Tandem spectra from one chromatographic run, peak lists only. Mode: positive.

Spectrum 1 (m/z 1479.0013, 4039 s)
peak_list = [(95.0854,7),(121.1009,4),(135.1164,4),(256.9578,11),(265.2520,6),(274.9688,100),(275.9720,5),(276.9725,4),(601.5181,8),(602.5201,12),(603.5326,33),(604.5363,13),(605.5444,6),(1297.5486,5)]

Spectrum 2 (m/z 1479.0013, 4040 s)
peak_list = [(601.5539,17),(602.5486,20),(603.5675,38),(604.5851,21),(851.5834,9),(852.5300,9),(859.6002,7),(875.5603,46),(876.5367,63),(877.5475,100),(878.5476,61),(879.5652,18),(901.6167,11),(902.6044,12)]

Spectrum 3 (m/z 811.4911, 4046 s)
peak_list = [(340.0055,15),(340.9634,7),(341.9733,19),(417.4446,44),(418.3964,21),(419.4690,39),(435.4055,91),(436.4505,51),(437.4118,100),(631.6739,7),(713.4391,10),(752.4850,5),(792.7692,8),(794.2512,64)]

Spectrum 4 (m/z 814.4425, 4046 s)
peak_list = [(90.0387,4),(103.0917,4),(151.0525,4),(184.0730,23),(189.8746,4),(209.9453,5),(263.0093,4),(349.1725,4),(424.7555,5),(532.4205,4),(673.5156,13),(774.3138,5),(789.7516,5),(814.4418,100)]

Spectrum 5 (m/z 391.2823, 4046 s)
peak_list = [(113.0651,7),(149.0414,91),(161.1173,6),(166.9736,10),(195.1688,6),(235.1180,7),(257.2532,10),(261.1619,36),(265.0793,15),(279.1705,100),(319.2580,12),(335.2032,8),(373.3980,25),(374.3496,23)]

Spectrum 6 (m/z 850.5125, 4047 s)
peak_list = [(235.0845,23),(337.2456,21),(419.4084,15),(486.3072,16),(547.1941,17),(565.3560,16),(593.6683,36),(608.7587,19),(627.4328,26),(665.5459,16),(714.6354,19),(817.7896,14),(832.9141,100),(833.8193,21)]

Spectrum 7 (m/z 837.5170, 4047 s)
peak_list = [(572.7021,7),(653.6653,66),(687.4294,7),(740.7046,9),(761.5863,55),(778.9323,12),(779.6951,24),(791.6036,100),(792.4951,8),(793.6709,8),(795.6747,24),(819.8856,20),(820.8638,40),(821.7111,13)]

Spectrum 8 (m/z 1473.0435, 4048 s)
peak_list = [(577.6523,44),(850.4967,51),(853.5552,46),(855.4586,42),(870.9545,55),(872.6121,42),(873.4955,100),(876.5859,66),(878.4512,96),(896.5743,43),(897.4976,51),(898.5089,83),(899.7081,52),(1216.7638,65)]

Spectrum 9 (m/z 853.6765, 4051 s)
peak_list = [(422.4920,30),(429.4107,33),(530.4323,34),(541.3743,62),(546.7081,40),(577.8005,36),(611.8658,31),(623.5007,37),(630.2439,39),(727.0890,37),(770.8529,62),(834.8514,98),(835.8634,100),(845.0148,73)]

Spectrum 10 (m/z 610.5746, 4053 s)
peak_list = [(281.1039,14),(283.1745,9),(309.2130,32),(337.3411,31),(354.9644,100),(357.3184,3),(371.0011,11),(420.5058,6),(492.4375,8),(540.6498,11),(541.5377,6),(547.2496,8),(577.0199,6),(593.3627,19)]

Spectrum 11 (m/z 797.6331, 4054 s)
peak_list = [(197.0434,11),(198.0483,10),(199.1273,3),(287.2051,3),(617.8275,3),(646.5601,3),(709.7268,3),(729.9944,4),(738.6222,4),(741.6732,3),(765.6456,7),(766.6821,3),(779.8000,12),(797.6407,100)]

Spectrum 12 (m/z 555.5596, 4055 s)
peak_list = [(177.0592,13),(183.9631,82),(239.2192,25),(291.0729,29),(317.3059,41),(339.1960,85),(348.3173,94),(457.4506,30),(467.1396,100),(483.3910,35),(486.6583,63),(495.5011,62),(537.6450,55)]

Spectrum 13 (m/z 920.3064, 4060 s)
peak_list = [(147.0643,3),(149.0446,57),(167.0551,11),(207.0316,7),(209.0109,7),(221.0840,100),(225.0426,81),(239.0944,38),(281.0507,34),(285.0092,4),(295.1027,23),(299.0611,35),(355.0692,11),(369.1205,6)]

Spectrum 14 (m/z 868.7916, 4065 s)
peak_list = [(233.1324,16),(552.5553,15),(569.3804,17),(612.5453,15),(637.3419,15),(661.8232,19),(781.5653,15),(783.4567,21),(784.2333,15),(810.3140,15),(823.1215,19),(850.9535,100),(852.0093,59),(854.3887,14)]

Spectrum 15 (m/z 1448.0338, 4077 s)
peak_list = [(576.4651,41),(823.5181,35),(849.4933,51),(851.5621,44),(852.5107,54),(853.4916,38),(871.5896,95),(872.5907,67),(873.5453,100),(874.5612,90),(899.4667,81),(900.6060,82),(1430.3102,34),(1431.2141,85)]

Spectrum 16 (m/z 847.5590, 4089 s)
peak_list = [(367.3864,61),(407.2875,41),(479.5728,24),(501.5235,21),(592.3195,49),(594.3821,49),(595.2408,100),(611.3702,21),(763.7410,27),(811.6733,57),(818.3048,28),(828.7104,91),(829.9326,75),(845.6182,27)]

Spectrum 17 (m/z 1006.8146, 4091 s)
peak_list = [(478.3685,14),(616.6879,9),(749.9590,10),(750.8170,13),(768.6422,41),(922.9214,13),(923.8568,16),(951.7848,10),(961.8848,7),(969.9167,14),(977.6622,12),(987.9434,61),(988.8677,100),(989.9443,21)]

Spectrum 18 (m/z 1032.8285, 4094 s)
peak_list = [(504.3383,18),(614.7268,18),(616.6775,24),(768.7036,75),(776.6187,27),(848.7657,16),(971.7662,17),(972.7607,100),(973.8044,25),(983.8025,19),(999.7913,37),(1014.0745,55),(1015.0487,21),(1015.8376,24)]

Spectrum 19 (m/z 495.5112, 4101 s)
peak_list = [(271.2960,14),(285.2822,12),(299.2520,17),(313.3444,17),(327.3809,16),(341.3639,18),(355.4301,11),(369.4386,26),(383.3439,20),(397.4579,16),(411.4632,15),(439.2218,100),(440.2106,16),(475.5452,12)]

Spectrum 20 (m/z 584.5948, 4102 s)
peak_list = [(222.8975,2),(234.1434,2),(387.3622,3),(396.2410,2),(452.2132,6),(486.3112,3),(499.3743,3),(525.3212,4),(530.4554,3),(541.2192,3),(566.3747,12),(567.5820,7),(575.9725,5),(584.6021,100)]

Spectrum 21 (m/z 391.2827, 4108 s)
peak_list = [(113.0611,25),(148.9601,81),(167.0037,14),(261.0333,21),(279.1011,100),(373.2882,4)]

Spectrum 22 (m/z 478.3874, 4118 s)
peak_list = [(139.0413,4),(180.9858,4),(212.1157,8),(270.2514,7),(354.4117,7),(387.4388,5),(405.4797,15),(418.3144,5),(425.4843,100),(433.4280,7),(436.2147,8),(459.4585,7),(460.4373,25),(461.3799,14)]

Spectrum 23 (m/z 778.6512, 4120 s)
peak_list = [(262.8768,49),(264.2491,44),(310.3059,46),(364.4174,77),(423.5103,75),(509.4680,63),(526.5912,49),(571.7411,87),(596.2543,39),(616.8043,48),(637.5923,78),(705.3844,38),(708.8527,43),(760.9573,100)]

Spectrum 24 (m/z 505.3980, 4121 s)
peak_list = [(253.0551,100),(254.1582,8),(269.0780,4),(270.8226,10),(377.7244,14),(417.2824,23),(418.0804,23),(445.3029,14),(451.4348,14),(487.5890,63),(488.2839,11),(490.3070,9)]

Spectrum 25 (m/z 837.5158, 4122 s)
peak_list = [(339.9747,13),(340.9975,4),(445.4920,19),(446.4772,52),(447.4554,5),(463.5327,39),(464.4981,100),(761.5531,3),(791.5758,5),(819.7018,3),(820.6543,9),(821.4825,28),(822.4930,3)]

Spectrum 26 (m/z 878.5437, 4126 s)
peak_list = [(535.6228,13),(581.5458,20),(595.4915,34),(603.6580,13),(604.6666,100),(628.6870,18),(695.3688,13),(746.6281,13),(835.6785,14),(839.8544,16),(848.8871,17),(860.1930,92),(861.0011,48),(861.9161,12)]

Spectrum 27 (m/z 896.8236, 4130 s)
peak_list = [(597.5594,36),(689.6899,32),(711.4907,69),(713.4968,27),(729.2220,23),(798.9124,33),(809.5591,52),(811.6959,32),(837.0023,26),(837.7538,32),(839.7520,40),(878.2166,51),(878.9899,100),(879.8167,69)]

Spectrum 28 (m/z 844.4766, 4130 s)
peak_list = [(110.1447,7),(175.0246,7),(184.0730,100),(187.0563,7),(361.3216,7),(661.1610,8),(719.5726,8),(844.4786,24)]

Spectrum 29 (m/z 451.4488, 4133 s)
peak_list = [(195.2384,3),(247.2530,3),(265.2110,3),(303.2925,2),(361.4330,4),(377.3430,18),(395.4677,2),(397.4284,100),(398.4450,2),(433.4581,5),(434.3706,4)]

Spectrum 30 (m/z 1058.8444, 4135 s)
peak_list = [(264.2399,27),(265.1926,34),(612.5471,41),(613.6840,57),(614.6495,40),(615.7350,16),(631.9823,20),(729.5518,26),(730.4679,100),(802.5671,17),(820.7871,23),(973.7125,31),(998.9698,15),(1040.9551,25)]

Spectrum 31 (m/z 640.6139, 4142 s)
peak_list = [(97.1009,6),(120.0329,5),(129.0209,5),(171.1022,4),(266.2850,6),(283.2623,11),(284.2934,5),(311.2918,7),(337.3098,47),(338.3129,100),(339.3157,71),(514.5662,4),(515.4277,4),(622.6105,28)]

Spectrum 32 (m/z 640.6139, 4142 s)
peak_list = [(283.2357,7),(297.2312,6),(311.3282,10),(337.3395,47),(338.2807,86),(339.3284,67),(353.4126,12),(381.3783,8),(395.2830,10),(567.5444,7),(605.0324,5),(622.6674,100),(623.5230,24),(624.5101,23)]

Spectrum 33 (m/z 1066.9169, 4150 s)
peak_list = [(424.5159,8),(578.0981,9),(854.9177,11),(926.3538,10),(979.1276,20),(983.8118,18),(1005.2340,28),(1006.6533,11),(1007.3951,14),(1009.2008,9),(1024.0541,10),(1031.1526,10),(1048.9988,100),(1049.9803,37)]

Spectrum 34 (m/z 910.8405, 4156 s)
peak_list = [(626.8763,15),(629.6843,7),(649.5918,16),(650.5707,12),(817.6501,10),(827.6671,9),(847.4524,12),(851.0258,20),(863.6851,10),(877.5177,8),(878.9524,8),(892.8857,100),(893.8783,43),(894.8685,10)]

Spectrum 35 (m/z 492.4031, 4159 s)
peak_list = [(264.1080,26),(270.2920,70),(310.0092,34),(358.1576,37),(373.4231,25),(403.4267,42),(411.2232,32),(439.4106,25),(448.7575,40),(456.0759,34),(471.0890,48),(473.4158,26),(474.3597,100),(475.3453,61)]

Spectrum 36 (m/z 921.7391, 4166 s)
peak_list = [(528.5291,16),(575.8403,19),(576.6459,50),(669.4501,25),(780.7827,22),(787.5474,21),(823.1370,21),(833.6057,16),(841.2091,17),(885.9252,21),(902.9843,85),(903.8759,100),(904.9149,70),(912.6492,16)]

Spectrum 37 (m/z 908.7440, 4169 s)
peak_list = [(656.3911,9),(694.2054,6),(702.8102,5),(768.8768,6),(824.9316,22),(825.8521,16),(848.9078,7),(862.9042,6),(867.0199,8),(872.4984,8),(881.2837,7),(889.8461,19),(890.8621,100),(891.9594,44)]

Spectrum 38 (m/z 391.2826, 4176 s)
peak_list = [(113.0564,30),(148.9352,88),(166.9525,19),(260.9858,21),(279.0587,100),(331.2321,2),(373.3006,4)]

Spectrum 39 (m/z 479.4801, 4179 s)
peak_list = [(123.1559,2),(223.1601,3),(293.1767,3),(387.3689,4),(389.4531,6),(405.3890,18),(407.3509,7),(419.3466,3),(421.4116,3),(425.4099,100),(426.4480,14),(443.3120,2),(461.5028,10),(462.3509,5)]

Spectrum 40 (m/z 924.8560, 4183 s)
peak_list = [(597.5131,18),(599.5991,6),(621.4955,100),(622.5592,13),(643.5925,3),(645.4822,18),(646.5411,4),(669.5019,58),(670.4763,10),(842.5712,3),(906.9568,4),(907.9427,13),(908.8683,3)]

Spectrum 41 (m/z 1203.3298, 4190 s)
peak_list = [(356.9715,14),(416.9707,16),(504.8777,24),(647.5044,15),(919.7719,23),(966.2065,18),(1062.1394,15),(1101.9988,20),(1117.6366,29),(1143.0717,14),(1147.2045,16),(1168.9601,16),(1186.0549,100),(1187.0050,63)]

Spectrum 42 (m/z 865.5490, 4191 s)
peak_list = [(319.3576,2),(340.0114,9),(389.4209,2),(473.5322,61),(491.5235,100),(846.7961,2),(847.7421,5),(848.5420,13)]

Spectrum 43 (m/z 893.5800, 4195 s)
peak_list = [(539.5323,27),(580.2495,29),(597.6198,33),(695.9817,47),(815.7876,43),(833.7144,70),(838.5299,100),(856.8524,37),(864.0984,23),(865.8365,50),(868.0563,25),(874.8207,92),(875.5259,44),(876.1584,35)]

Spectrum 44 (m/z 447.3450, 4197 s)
peak_list = [(85.1115,12),(99.0611,9),(141.0242,66),(149.0504,7),(167.0094,2),(287.2723,3),(289.0491,100),(307.1217,33),(429.3693,7)]

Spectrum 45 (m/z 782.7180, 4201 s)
peak_list = [(95.0856,2),(124.9995,3),(146.9816,29),(184.0731,100),(252.2681,4),(264.2683,16),(509.4553,3),(537.4893,2),(577.5188,10),(599.5002,13),(699.6384,2),(723.4932,3),(765.6848,4)]

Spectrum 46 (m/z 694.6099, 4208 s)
peak_list = [(222.0788,13),(301.1489,10),(437.3492,10),(455.4423,19),(482.5291,10),(568.7226,20),(582.6048,11),(612.5309,8),(635.3650,10),(668.5325,8),(671.9623,16),(676.8689,11),(677.7756,13),(694.6029,100)]

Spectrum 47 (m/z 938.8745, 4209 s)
peak_list = [(109.1006,69),(151.1487,53),(214.1252,52),(227.7754,52),(230.0591,47),(305.1484,48),(327.9103,53),(479.4785,100),(507.5064,92),(787.0410,49),(818.7923,53),(822.9531,48),(861.1736,53),(878.8784,53)]

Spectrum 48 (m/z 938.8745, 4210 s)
peak_list = [(507.5605,34),(558.0281,24),(631.6458,22),(654.5651,36),(686.3549,30),(693.7468,19),(791.8058,19),(856.6499,18),(878.0492,20),(902.4584,31),(920.1771,72),(920.8595,88),(921.9211,100),(922.9091,24)]

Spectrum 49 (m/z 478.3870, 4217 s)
peak_list = [(241.0627,8),(275.2891,11),(365.2911,10),(390.1960,11),(404.3534,16),(418.4704,11),(421.1512,11),(425.5045,41),(432.5197,16),(433.3941,9),(459.4685,10),(460.4845,100),(461.2993,35),(469.8615,11)]

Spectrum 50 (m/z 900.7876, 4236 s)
peak_list = [(287.2721,5),(288.2297,5),(577.6052,26),(578.6055,100),(579.5664,93),(599.5688,5),(600.6100,14),(601.5209,13),(626.5896,12),(627.5858,14),(645.5757,4),(882.0615,4),(883.0345,10),(883.9093,97)]

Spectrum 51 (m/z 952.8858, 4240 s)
peak_list = [(604.6674,7),(605.5464,7),(621.3341,8),(629.5924,8),(649.5615,100),(651.6252,8),(653.6016,9),(669.5828,71),(845.5490,18),(875.6437,16),(905.6449,11),(934.1863,8),(935.1425,36),(935.9999,68)]

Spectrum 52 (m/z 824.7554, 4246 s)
peak_list = [(418.3738,19),(520.4663,28),(559.3450,25),(570.5521,18),(614.1938,18),(641.4465,19),(683.2233,21),(685.6045,19),(737.5239,20),(740.6575,27),(782.7688,19),(806.9076,64),(807.8214,100),(816.0165,50)]

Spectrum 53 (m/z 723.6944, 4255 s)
peak_list = [(219.1503,35),(411.7232,40),(437.4395,29),(480.4771,26),(527.5103,43),(539.6953,30),(551.5090,41),(578.8088,25),(600.4237,32),(603.6786,22),(625.6340,29),(682.8470,35),(700.8234,39),(705.7469,100)]

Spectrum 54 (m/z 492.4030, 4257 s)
peak_list = [(164.0158,13),(270.2521,40),(351.3588,12),(360.4405,15),(401.4385,14),(407.0178,11),(416.1239,18),(420.3548,22),(432.2601,35),(434.2420,11),(436.3886,28),(447.3360,19),(456.7821,30),(474.2078,100)]

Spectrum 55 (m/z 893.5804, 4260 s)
peak_list = [(501.5949,57),(519.6044,59),(588.7251,36),(611.5615,17),(613.2765,17),(622.6177,24),(636.5747,18),(641.4327,27),(729.4194,15),(808.0668,17),(874.7993,40),(875.9330,100),(876.7980,22),(884.7922,18)]

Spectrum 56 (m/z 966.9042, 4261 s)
peak_list = [(451.4412,11),(469.4764,12),(497.4174,12),(507.5673,14),(684.5795,15),(710.5652,36),(805.9349,11),(837.0378,13),(881.8734,12),(906.7799,12),(908.8875,17),(948.1002,28),(948.9672,100),(949.8688,45)]

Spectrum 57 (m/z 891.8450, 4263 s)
peak_list = [(181.1917,17),(515.7155,20),(553.5709,15),(561.6169,18),(587.6425,100),(621.6589,24),(635.5681,42),(649.5623,37),(804.6846,23),(806.6744,16),(832.6232,25),(847.8667,15),(855.9705,18),(864.9067,20)]

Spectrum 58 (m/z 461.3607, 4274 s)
peak_list = [(141.1569,21),(155.0786,15),(289.1082,20),(303.1524,25),(307.2546,10),(313.1246,10),(321.0782,15),(345.8132,13),(347.3777,10),(401.1914,30),(427.3077,10),(443.4215,55),(444.3388,12),(461.3608,100)]

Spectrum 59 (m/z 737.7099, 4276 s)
peak_list = [(95.0845,7),(125.0005,7),(140.9254,6),(183.0022,5),(184.0729,100),(185.0766,30),(186.0770,28),(353.7360,5),(443.3368,5),(464.4947,5),(481.1390,6),(540.7157,6),(552.8599,6),(585.7719,5)]

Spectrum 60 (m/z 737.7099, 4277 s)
peak_list = [(235.0700,5),(261.1654,6),(270.2885,3),(383.3268,3),(537.7635,4),(639.7631,5),(665.9396,4),(705.1898,5),(711.9424,3),(717.2633,3),(719.2372,11),(720.7767,8),(722.5135,4),(737.7040,100)]

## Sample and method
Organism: Mus musculus
Mass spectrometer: LTQ Orbitrap Velos
Preparation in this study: MPLEx chloroform/methanol extraction of homogenized cortex, lipid phase analysed by reversed-phase LC-MS/MS (C18 HSS T3 150 mm column), positive mode, LTQ Orbitrap Velos.
Extract: MPLEx chloroform/methanol, lipid phase
Time: 4 days
Strain: C57BL/6J
Material: brain cortex
Treatment: wild-type West Nile virus
Method: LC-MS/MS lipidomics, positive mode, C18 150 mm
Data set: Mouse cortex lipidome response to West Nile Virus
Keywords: omics, lipidomics, WNV
MassIVE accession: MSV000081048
